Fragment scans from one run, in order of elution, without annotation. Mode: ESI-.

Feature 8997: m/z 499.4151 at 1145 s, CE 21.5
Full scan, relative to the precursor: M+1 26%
121.1223 34
142.8655 28
219.2572 56
219.2776 64
304.3550 27
396.2824 33
499.4154 999

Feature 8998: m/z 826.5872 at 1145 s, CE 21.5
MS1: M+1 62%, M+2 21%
70.0074 265
100.9320 162
115.9192 364
158.9743 999

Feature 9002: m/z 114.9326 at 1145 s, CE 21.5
68.9942 413
69.9976 30
75.0774 32
97.9296 84
99.9243 638
107.0038 30
114.9326 999

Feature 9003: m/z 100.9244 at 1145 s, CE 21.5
54.9998 16
100.9245 999

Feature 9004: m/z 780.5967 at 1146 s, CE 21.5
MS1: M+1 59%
68.9942 126
70.9073 52
112.9841 999

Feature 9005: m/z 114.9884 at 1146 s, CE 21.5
68.9942 421
71.0527 185
97.9298 138
99.9242 999
114.9888 43

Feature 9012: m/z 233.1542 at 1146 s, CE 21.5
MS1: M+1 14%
83.0486 23
200.9386 30
201.9391 35
233.1541 999

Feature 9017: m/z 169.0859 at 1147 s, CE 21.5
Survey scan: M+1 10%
70.9465 330
70.9500 101
125.0597 68
125.0956 999
169.0858 408

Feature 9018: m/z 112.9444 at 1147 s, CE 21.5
68.9942 999

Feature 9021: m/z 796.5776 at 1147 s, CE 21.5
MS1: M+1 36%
100.9320 135
115.9192 380
158.9742 999
277.2172 202
339.3264 95
796.5844 144

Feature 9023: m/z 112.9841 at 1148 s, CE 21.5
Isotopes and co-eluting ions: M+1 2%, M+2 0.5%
68.9942 999
112.9841 94

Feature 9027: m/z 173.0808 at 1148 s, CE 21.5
53.0253 53
59.0121 59
99.9243 126
100.9319 75
111.0800 585
115.9191 108
116.9271 200
129.8774 113
173.0810 999

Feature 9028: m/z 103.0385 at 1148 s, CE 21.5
57.0330 999
59.0486 186
100.9244 497
103.0385 365

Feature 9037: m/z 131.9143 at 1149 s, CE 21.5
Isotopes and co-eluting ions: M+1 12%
99.9243 110
100.9322 61
115.9192 999

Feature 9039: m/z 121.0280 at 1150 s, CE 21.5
68.8883 31
69.0825 503
69.0868 254
89.9690 28
121.0280 999

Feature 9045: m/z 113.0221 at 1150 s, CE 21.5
68.9942 999

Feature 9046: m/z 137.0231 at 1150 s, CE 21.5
63.9898 211
93.0329 811
93.0443 509
137.0231 999

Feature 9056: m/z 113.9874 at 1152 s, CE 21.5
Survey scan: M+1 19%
68.9942 999
69.9975 912
97.9296 108
113.9874 182

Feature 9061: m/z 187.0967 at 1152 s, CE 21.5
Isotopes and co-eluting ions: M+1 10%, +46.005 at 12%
54.9308 31
99.9241 62
113.9250 37
125.0957 502
142.8973 147
143.8976 228
158.8914 206
159.8927 326
174.1647 36
187.0966 999

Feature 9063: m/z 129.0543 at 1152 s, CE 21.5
53.0100 449
53.8917 408
85.0278 999
99.9246 734

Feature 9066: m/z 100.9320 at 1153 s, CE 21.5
57.0329 8
100.9320 999

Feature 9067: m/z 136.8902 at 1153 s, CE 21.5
50.9606 32
93.0331 120
93.0443 132
136.8904 999

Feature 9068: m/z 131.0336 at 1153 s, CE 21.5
58.0684 87
85.0642 211
87.0434 492
99.9243 574
113.9248 999
122.8458 105
131.0335 151

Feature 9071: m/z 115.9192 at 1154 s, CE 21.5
99.9242 114
115.9192 999

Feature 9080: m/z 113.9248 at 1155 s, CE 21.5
68.9942 999
69.9975 842
97.9299 64
113.9248 787

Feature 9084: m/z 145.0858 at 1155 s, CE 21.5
99.9241 42
100.9321 432
101.9323 54
115.9192 999
116.9192 128

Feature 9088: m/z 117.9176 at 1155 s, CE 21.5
99.9242 999
100.9244 151
117.9175 431

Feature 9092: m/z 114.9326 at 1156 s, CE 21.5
68.9942 345
97.9297 96
99.9242 627
114.9326 999

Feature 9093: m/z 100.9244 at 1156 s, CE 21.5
50.9838 16
70.9074 98
100.9245 999

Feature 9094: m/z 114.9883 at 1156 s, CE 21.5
68.9942 517
97.9296 125
99.9242 999
114.9883 42

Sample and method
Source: Solanum lycopersicum
Instrument: Thermo Q Exactive Plus Orbitrap
Extract: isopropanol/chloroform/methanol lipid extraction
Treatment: hypoxia (48 h waterlogging)
Material: roots
Strain: Moneymaker
Method: C30 reversed phase, negative mode
Run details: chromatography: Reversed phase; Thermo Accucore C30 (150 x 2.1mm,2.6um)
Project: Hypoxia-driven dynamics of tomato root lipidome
